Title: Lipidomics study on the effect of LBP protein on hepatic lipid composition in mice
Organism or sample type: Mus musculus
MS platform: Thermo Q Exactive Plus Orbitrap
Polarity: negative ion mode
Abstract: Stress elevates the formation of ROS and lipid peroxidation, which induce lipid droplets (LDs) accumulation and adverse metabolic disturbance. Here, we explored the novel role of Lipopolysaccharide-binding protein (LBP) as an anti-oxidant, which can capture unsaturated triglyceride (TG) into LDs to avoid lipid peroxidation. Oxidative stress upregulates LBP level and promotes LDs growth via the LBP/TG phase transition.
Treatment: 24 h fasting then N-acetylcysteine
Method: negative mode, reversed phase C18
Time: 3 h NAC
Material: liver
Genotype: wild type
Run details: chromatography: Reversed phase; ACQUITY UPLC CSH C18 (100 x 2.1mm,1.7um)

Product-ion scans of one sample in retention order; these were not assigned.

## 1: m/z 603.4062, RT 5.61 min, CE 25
103.0628[12]; 110.9439[13]; 277.1225[37]; 301.2222[100]; 371.3627[13]; 382.3065[14]; 438.7141[14]; 571.1050[17].

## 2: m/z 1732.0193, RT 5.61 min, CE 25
78.6761[9]; 98.2797[7]; 177.7864[6]; 220.2062[6]; 221.2724[7]; 222.9644[6]; 229.7667[11]; 283.2437[43]; 284.2455[9]; 327.2329[100]; 328.2348[28]; 351.5422[8]; 407.2381[7]; 429.0829[9]; 714.0724[9]; 865.5034[36]; 866.5084[48]; 1172.6544[9]; 1659.8141[9].

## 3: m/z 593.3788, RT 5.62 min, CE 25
139.0873[26]; 168.0458[28]; 277.1211[100]; 301.2148[96]; 409.2190[29]; 410.9662[31].

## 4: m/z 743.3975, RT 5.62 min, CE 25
100.9325[8]; 115.9197[100]; 158.9747[87]; 582.1376[5]; 584.3831[6].

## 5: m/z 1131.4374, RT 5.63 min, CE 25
92.8984[38]; 99.9969[44]; 144.9083[50]; 160.9934[50]; 188.0386[42]; 236.9476[100]; 301.2049[92]; 304.9339[45]; 328.9955[46]; 372.9229[64]; 457.1874[60]; 459.7505[57]; 570.0585[42]; 621.2161[86].

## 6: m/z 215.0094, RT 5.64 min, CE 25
215.0094[100]; 215.0586[1]; 215.1272[1].

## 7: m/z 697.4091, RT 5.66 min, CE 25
112.9846[100]; 261.2046[5]; 301.2088[11]; 301.2450[10]; 306.7135[6]; 365.7462[5]; 479.9800[5]; 614.3317[5].

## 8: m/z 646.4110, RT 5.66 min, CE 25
78.6676[72]; 89.3588[78]; 90.2539[80]; 110.9395[81]; 166.2782[84]; 173.0609[81]; 178.7238[71]; 307.5776[100].

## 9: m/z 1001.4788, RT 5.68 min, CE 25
110.9444[6]; 112.0889[4]; 283.2431[35]; 301.2354[11]; 327.2332[100]; 533.7899[5]; 865.5031[82].

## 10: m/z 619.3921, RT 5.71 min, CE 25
119.1180[16]; 255.2326[25]; 277.1231[100]; 301.2229[21]; 462.4924[21]; 612.8313[18]; 619.3936[27].

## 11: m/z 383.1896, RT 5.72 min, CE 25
99.9247[6]; 110.9475[1]; 115.9195[3]; 116.9274[16]; 144.9130[1]; 301.2233[3]; 339.1991[2]; 371.1867[2]; 383.1891[100].

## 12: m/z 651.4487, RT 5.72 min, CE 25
255.2345[74]; 301.2100[100]; 301.2455[54]; 429.4427[36].

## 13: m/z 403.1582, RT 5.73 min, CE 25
99.9245[68]; 101.1138[11]; 111.1393[13]; 115.9198[48]; 116.9280[43]; 138.0126[10]; 253.0164[14]; 301.2001[15]; 301.2369[22]; 403.1590[100].

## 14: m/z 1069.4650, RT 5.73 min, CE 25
227.7635[25]; 227.7859[13]; 283.2430[35]; 301.2069[14]; 327.2319[85]; 385.3510[12]; 390.9343[13]; 439.7791[12]; 489.0737[13]; 865.5019[100]; 976.0839[14].

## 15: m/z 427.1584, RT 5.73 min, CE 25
99.9249[91]; 115.9195[100]; 116.9276[25]; 165.1748[11]; 255.2321[19]; 282.9403[11]; 427.1574[60].

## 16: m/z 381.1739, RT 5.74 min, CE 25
99.9246[9]; 100.9245[1]; 100.9323[1]; 114.9330[1]; 115.9196[6]; 116.9275[22]; 117.9350[1]; 139.0951[1]; 301.2070[1]; 301.2443[1]; 337.1822[2]; 351.1602[1]; 369.1736[3]; 377.1409[1]; 381.1734[100].

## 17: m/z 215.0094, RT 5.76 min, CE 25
214.9595[1]; 215.0093[100]; 215.0480[1]; 215.0574[1]; 215.1272[1].

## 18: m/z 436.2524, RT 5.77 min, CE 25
99.9244[5]; 109.0611[2]; 116.9274[79]; 142.9301[11]; 167.9709[2]; 187.9410[3]; 231.9313[4]; 288.7758[2]; 301.2059[5]; 301.2417[5]; 334.4087[2]; 436.2516[100].

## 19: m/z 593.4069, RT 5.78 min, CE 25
79.9622[22]; 144.8931[26]; 243.8548[21]; 251.1637[20]; 277.1214[100]; 301.2204[24]; 306.3278[24].

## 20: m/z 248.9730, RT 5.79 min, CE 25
112.9846[8]; 248.9728[100].

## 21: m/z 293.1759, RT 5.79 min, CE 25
193.1596[6]; 220.1462[18]; 221.1542[73]; 236.1049[100]; 249.1863[3]; 293.1779[60].

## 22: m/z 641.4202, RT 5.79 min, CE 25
140.9120[57]; 227.7516[100]; 227.7731[70]; 269.0049[56]; 301.2281[68]; 324.7903[60]; 339.7212[59]; 400.8165[55]; 555.7071[63].

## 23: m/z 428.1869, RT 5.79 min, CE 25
99.9247[79]; 115.9196[93]; 116.9275[16]; 144.9226[25]; 182.9343[9]; 220.0789[9]; 282.2684[9]; 301.2162[27]; 383.1898[100].

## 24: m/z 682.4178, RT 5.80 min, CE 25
216.1082[43]; 228.0638[100]; 256.2389[50]; 301.2202[56]; 480.6979[50]; 635.7478[51].

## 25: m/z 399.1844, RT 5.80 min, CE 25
87.9647[1]; 92.9283[1]; 110.9297[1]; 115.9197[12]; 136.0189[1]; 148.9177[2]; 194.9238[3]; 222.2255[1]; 272.7574[1]; 301.2043[1]; 301.2378[1]; 367.1937[6]; 382.1819[2]; 385.2069[1]; 399.1841[100].

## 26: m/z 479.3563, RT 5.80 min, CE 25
152.9096[2]; 182.0178[2]; 297.1260[2]; 346.9638[2]; 430.4119[2]; 479.3581[100].

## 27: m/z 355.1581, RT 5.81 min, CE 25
99.9249[10]; 116.9272[36]; 301.2130[19]; 355.1569[100].

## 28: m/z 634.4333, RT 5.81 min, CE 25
110.9271[55]; 119.0342[100]; 161.9833[55]; 168.0382[68]; 301.2082[65]; 301.2404[97]; 568.8637[59]; 568.9836[63].

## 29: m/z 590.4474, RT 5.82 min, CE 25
227.9159[3]; 227.9366[2]; 255.2342[3]; 275.9655[2]; 301.2285[4]; 590.4465[100].

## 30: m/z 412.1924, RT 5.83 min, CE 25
99.9249[23]; 115.9197[45]; 116.9273[56]; 301.2215[9]; 366.1880[9]; 368.2028[11]; 382.1825[13]; 386.2136[100]; 412.1917[24].

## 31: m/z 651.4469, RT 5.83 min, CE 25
99.9245[11]; 100.9249[4]; 161.1283[4]; 162.8618[4]; 174.9550[4]; 184.1980[3]; 255.2327[23]; 283.2641[15]; 284.2685[9]; 291.7527[4]; 301.2098[9]; 301.2452[7]; 366.1867[67]; 367.1891[100].

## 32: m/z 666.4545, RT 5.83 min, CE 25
116.9276[7]; 383.1895[100].

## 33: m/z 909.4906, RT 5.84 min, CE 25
229.1960[3]; 259.2423[6]; 283.2432[21]; 301.2133[4]; 303.2329[100]; 327.2330[64]; 531.2714[3]; 841.5032[87].

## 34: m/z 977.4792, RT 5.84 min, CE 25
259.2405[4]; 283.2419[21]; 289.7056[4]; 301.2184[7]; 303.2328[91]; 307.6718[5]; 317.2416[5]; 327.2332[66]; 841.5035[100]; 954.0970[4].

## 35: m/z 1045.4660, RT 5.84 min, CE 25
112.9851[7]; 207.9871[4]; 226.9917[7]; 227.0148[10]; 283.2435[18]; 301.2316[8]; 303.2327[66]; 327.2328[48]; 521.9167[5]; 800.7737[5]; 841.5040[100].

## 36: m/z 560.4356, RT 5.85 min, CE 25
140.1058[1]; 252.8544[1]; 301.2201[1]; 332.1299[1]; 510.0067[1]; 560.4361[100].

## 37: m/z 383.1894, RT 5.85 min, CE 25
99.9247[6]; 100.9325[2]; 115.9197[4]; 116.9275[20]; 117.9352[1]; 339.1988[2]; 353.1798[1]; 371.1896[3]; 383.1894[100].

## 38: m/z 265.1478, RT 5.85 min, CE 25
96.9590[6]; 265.1477[100].

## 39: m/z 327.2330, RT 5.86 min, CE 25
75.0076[12]; 102.9475[12]; 144.9027[11]; 146.9379[32]; 174.9548[16]; 190.9272[26]; 228.1467[18]; 228.1674[12]; 229.1967[17]; 283.2433[85]; 327.2303[100].

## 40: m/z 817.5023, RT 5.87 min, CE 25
110.9394[7]; 151.0284[6]; 183.8820[5]; 228.8317[11]; 257.2284[10]; 277.2171[9]; 301.2194[49]; 303.2331[100]; 305.2492[79]; 329.2506[7]; 364.8842[5]; 817.5090[65].
